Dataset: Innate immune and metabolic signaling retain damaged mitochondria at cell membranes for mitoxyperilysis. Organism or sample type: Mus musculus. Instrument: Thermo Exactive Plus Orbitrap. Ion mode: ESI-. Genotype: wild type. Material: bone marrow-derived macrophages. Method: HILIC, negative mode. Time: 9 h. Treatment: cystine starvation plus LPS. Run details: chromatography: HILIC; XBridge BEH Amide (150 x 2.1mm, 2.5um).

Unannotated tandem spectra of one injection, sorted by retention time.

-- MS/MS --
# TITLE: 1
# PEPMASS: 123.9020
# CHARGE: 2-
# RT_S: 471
mass	I
79.9570	27
94.9807	9
95.9841	7
123.9020	999

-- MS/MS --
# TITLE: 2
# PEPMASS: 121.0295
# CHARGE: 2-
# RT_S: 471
mass	I
92.4452	5
93.0344	9
105.0710	5
121.0295	999

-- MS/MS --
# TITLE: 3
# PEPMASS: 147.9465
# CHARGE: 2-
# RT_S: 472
mass	I
103.9567	999
147.9466	87

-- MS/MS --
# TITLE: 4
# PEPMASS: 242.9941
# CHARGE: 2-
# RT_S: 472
mass	I
79.9570	344
142.0005	84
185.0152	96
197.9866	219
203.9652	90
205.9622	339
208.0074	220
218.9762	347
219.9803	113
220.9730	999
237.0213	403
242.9948	197
252.0209	620
253.0247	148

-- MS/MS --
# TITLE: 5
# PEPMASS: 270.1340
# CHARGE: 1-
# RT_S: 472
mass	I
62.9636	999
270.1343	470

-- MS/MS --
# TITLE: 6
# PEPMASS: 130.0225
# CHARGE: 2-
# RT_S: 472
mass	I
85.0293	282
86.0326	999
86.0690	79
130.0226	121

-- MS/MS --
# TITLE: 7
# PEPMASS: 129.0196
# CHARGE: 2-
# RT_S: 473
mass	I
85.0293	999
85.0656	58
129.0193	122

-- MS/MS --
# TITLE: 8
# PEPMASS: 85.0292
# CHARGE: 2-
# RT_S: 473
mass	I
68.9558	12
73.6109	5
85.0292	999

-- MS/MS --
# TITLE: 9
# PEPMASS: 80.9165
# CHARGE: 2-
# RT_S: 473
mass	I
80.9165	999
80.9648	8

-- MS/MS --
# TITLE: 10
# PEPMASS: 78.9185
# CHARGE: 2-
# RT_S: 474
mass	I
63.9619	15
78.9185	999

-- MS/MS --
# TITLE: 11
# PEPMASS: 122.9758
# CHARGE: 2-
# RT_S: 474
mass	I
79.9570	569
94.9807	509
122.9757	999

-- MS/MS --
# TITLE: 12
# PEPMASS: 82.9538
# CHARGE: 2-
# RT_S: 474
mass	I
66.9587	38
82.9539	999
